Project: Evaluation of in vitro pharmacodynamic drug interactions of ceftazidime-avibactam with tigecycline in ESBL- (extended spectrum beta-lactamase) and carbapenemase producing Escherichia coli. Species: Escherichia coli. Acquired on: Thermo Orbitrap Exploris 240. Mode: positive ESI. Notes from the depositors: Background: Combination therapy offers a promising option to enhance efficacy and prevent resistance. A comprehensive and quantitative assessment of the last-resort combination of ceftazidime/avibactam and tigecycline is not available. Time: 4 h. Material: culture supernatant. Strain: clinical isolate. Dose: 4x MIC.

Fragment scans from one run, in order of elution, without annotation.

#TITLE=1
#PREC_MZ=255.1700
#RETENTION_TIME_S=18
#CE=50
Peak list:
(86.0965,100)
(70.0648,66)
(209.1659,49)
(234.0184,45)
$$$$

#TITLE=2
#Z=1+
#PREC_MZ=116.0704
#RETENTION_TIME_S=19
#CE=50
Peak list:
(70.0650,100)
(116.0705,21)
$$$$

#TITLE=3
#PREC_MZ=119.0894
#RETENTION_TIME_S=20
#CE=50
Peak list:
(73.0840,100)
(77.3157,79)
(42.6986,75)
(65.2733,71)
(75.7014,67)
(45.7726,62)
$$$$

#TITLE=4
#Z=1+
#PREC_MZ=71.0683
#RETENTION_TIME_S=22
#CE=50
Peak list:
(71.0683,100)
(59.2175,8)
(55.9860,8)
(62.7186,7)
$$$$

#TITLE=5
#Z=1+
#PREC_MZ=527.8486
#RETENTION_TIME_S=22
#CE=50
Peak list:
(228.3801,100)
(56.9136,85)
(413.8061,84)
(240.6770,81)
(383.8511,81)
(70.5723,69)
$$$$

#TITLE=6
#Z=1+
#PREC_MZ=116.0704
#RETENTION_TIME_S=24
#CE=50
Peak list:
(70.0650,100)
(116.0705,23)
$$$$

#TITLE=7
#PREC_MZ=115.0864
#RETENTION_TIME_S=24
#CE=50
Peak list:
(70.0650,100)
(115.0866,7)
(43.4527,4)
(60.6478,4)
$$$$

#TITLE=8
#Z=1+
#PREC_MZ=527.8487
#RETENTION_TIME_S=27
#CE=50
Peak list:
(228.4272,100)
(228.4034,52)
(63.0374,47)
(105.5242,41)
$$$$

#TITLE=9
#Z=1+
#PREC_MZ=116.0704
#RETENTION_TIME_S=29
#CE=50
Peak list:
(70.0650,100)
(116.0705,21)
$$$$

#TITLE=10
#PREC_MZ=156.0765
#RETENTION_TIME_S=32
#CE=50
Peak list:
(110.0712,100)
(127.9082,21)
(57.3019,20)
(44.7019,19)
(151.7964,18)
(71.7607,17)
$$$$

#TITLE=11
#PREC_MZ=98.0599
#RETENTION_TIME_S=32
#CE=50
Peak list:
(70.0650,100)
(98.0595,24)
$$$$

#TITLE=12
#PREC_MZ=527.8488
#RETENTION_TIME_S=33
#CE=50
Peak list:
(228.4236,100)
(223.8274,59)
(247.3123,55)
(121.3376,55)
(71.8614,52)
$$$$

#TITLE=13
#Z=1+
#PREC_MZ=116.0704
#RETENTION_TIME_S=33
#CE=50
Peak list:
(70.0650,100)
(116.0705,20)
$$$$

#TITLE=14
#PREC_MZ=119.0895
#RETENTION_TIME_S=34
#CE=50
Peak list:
(76.6484,100)
(44.8168,98)
(46.3565,86)
(49.2012,85)
$$$$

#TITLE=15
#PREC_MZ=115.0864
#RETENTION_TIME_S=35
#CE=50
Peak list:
(70.0650,100)
(115.0870,11)
(67.9011,4)
(69.9005,4)
(67.9607,4)
$$$$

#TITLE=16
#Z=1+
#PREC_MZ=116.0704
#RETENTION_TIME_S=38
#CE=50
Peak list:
(70.0650,100)
(116.0705,20)
$$$$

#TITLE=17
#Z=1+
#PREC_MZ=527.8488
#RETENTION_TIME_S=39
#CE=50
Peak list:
(228.4260,100)
(79.2687,29)
(75.9746,28)
(338.3717,27)
(273.4505,27)
(92.2037,27)
(329.0583,26)
$$$$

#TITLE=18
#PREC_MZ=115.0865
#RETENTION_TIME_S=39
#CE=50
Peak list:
(70.0650,100)
(115.0868,9)
(76.8495,5)
(51.2899,4)
(80.8937,4)
$$$$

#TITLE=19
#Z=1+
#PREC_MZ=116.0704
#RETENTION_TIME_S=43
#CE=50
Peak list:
(70.0650,100)
(116.0705,20)
$$$$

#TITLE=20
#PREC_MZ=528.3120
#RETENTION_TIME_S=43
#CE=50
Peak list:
(89.0595,100)
(57.0697,79)
(133.1009,67)
(105.8880,67)
(105.8987,59)
$$$$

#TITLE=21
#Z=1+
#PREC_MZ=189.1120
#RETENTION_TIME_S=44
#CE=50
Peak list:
(57.0699,100)
(86.0965,50)
(55.0542,39)
(44.0493,33)
(154.9034,27)
$$$$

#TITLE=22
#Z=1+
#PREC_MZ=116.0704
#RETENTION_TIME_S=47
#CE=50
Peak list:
(70.0650,100)
(116.0705,21)
$$$$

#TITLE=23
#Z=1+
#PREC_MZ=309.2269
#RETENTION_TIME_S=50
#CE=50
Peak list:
(150.0915,100)
(97.0758,64)
(84.0681,53)
(196.0946,39)
(59.0493,35)
(70.0650,35)
(304.3017,33)
(164.1082,32)
$$$$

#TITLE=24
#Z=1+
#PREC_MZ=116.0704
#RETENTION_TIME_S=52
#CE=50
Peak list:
(70.0650,100)
(116.0704,20)
$$$$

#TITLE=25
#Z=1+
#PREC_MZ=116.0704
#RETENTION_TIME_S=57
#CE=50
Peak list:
(70.0650,100)
(116.0705,20)
$$$$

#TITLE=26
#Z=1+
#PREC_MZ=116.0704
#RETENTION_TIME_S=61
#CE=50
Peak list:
(70.0650,100)
(116.0704,19)
$$$$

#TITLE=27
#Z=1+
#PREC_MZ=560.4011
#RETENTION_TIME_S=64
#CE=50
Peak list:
(228.4238,100)
(83.4250,18)
(284.1496,15)
$$$$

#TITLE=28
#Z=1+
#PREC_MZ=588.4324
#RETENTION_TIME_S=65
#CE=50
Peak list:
(228.4061,100)
(228.4368,28)
(86.0963,23)
(70.0653,18)
(99.3723,15)
(93.7660,14)
(126.6704,14)
(229.5938,14)
(154.4385,13)
(190.5060,13)
(394.9405,13)
(79.8369,12)
$$$$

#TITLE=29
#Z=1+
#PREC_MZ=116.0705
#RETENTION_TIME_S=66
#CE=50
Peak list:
(70.0650,100)
(116.0705,20)
$$$$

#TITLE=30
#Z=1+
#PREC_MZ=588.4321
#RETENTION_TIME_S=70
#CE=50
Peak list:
(228.4174,100)
(70.0653,8)
(445.1919,6)
(236.3866,6)
(70.7558,6)
(174.2319,6)
$$$$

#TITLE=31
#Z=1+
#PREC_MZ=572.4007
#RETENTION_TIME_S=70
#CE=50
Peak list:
(70.0651,100)
(86.0962,60)
(427.8945,43)
(326.0976,43)
(78.0092,39)
$$$$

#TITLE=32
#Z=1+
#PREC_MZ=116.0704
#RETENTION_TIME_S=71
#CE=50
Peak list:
(70.0650,100)
(116.0705,18)
$$$$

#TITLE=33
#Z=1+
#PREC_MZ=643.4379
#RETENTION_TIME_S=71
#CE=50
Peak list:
(70.0652,100)
(86.0961,29)
(444.0635,27)
(88.9299,26)
(217.1427,26)
$$$$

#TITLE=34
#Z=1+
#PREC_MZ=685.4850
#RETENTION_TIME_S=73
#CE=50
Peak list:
(86.0965,100)
(183.1495,87)
(431.4351,74)
(586.7178,73)
$$$$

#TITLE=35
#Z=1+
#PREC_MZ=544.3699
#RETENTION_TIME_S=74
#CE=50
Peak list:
(475.8416,100)
(69.0876,91)
(64.0039,90)
(69.8975,77)
$$$$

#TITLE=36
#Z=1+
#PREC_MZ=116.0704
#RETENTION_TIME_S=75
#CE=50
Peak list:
(70.0650,100)
(116.0705,20)
$$$$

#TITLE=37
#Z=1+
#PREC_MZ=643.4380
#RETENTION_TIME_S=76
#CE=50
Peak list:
(228.4063,100)
(70.0651,48)
(93.7433,18)
(314.0905,18)
(169.9872,17)
(206.5769,16)
$$$$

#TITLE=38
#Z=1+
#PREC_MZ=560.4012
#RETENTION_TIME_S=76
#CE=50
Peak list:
(228.4172,100)
(78.1821,6)
(94.6186,6)
(167.5322,6)
(67.3723,6)
(100.3657,6)
(61.7091,5)
$$$$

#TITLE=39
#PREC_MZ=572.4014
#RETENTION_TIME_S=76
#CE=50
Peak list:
(228.4224,100)
(70.0652,30)
(94.7281,17)
(202.6731,15)
(100.0322,15)
$$$$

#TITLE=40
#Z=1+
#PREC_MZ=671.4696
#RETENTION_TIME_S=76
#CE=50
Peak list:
(228.4087,100)
(169.1352,26)
(86.0965,22)
(119.5982,18)
$$$$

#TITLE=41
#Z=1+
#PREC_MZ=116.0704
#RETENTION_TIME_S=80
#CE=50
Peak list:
(70.0650,100)
(116.0705,19)
$$$$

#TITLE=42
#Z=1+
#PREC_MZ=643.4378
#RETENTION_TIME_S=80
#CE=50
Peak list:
(70.0651,100)
(73.0303,71)
(156.1582,68)
(156.1036,65)
$$$$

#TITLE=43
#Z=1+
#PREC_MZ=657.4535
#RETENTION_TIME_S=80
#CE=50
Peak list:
(228.4279,100)
(228.4452,66)
(70.0652,50)
(228.3813,42)
(228.4870,20)
(169.0198,18)
(475.2958,18)
$$$$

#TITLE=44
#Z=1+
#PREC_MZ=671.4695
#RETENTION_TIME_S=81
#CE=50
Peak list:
(228.4106,100)
(169.1326,19)
(183.1485,17)
(139.2027,15)
(111.8065,15)
(160.9105,15)
$$$$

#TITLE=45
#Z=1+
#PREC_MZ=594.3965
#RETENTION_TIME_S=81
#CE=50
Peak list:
(228.4228,100)
(228.4440,42)
(228.3711,23)
(228.3760,23)
(66.1903,19)
(63.0729,18)
(524.9581,18)
(178.5126,18)
(67.8279,17)
(284.2987,17)
$$$$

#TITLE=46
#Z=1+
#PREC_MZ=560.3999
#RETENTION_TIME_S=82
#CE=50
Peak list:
(228.4026,100)
(228.4353,72)
(69.6651,11)
(142.8907,10)
(171.9676,10)
(61.4672,10)
(132.7865,10)
(143.1239,9)
(147.3508,9)
(102.5181,8)
$$$$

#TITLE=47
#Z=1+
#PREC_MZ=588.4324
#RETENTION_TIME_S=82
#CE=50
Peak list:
(228.4287,100)
(228.3967,39)
(333.2431,10)
(126.4777,10)
(110.9993,10)
(75.7655,9)
(127.9379,9)
(125.5003,8)
$$$$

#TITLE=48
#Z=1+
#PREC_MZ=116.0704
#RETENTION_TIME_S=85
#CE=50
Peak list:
(70.0650,100)
(116.0705,20)
$$$$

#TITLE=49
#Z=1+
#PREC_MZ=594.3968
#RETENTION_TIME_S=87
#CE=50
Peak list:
(228.4198,100)
(228.3718,24)
(228.3095,18)
(228.4852,16)
(73.0091,16)
$$$$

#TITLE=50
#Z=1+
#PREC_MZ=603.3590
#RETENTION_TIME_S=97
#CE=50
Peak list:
(86.0962,100)
(228.4108,18)
(261.8159,8)
(75.8762,8)
(83.2147,8)
(156.7636,7)
(343.5872,7)
(98.8350,7)
(77.3052,7)
$$$$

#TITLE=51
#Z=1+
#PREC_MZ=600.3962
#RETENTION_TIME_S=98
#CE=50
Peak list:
(86.0964,100)
(98.0600,63)
(547.5776,51)
(78.0543,51)
$$$$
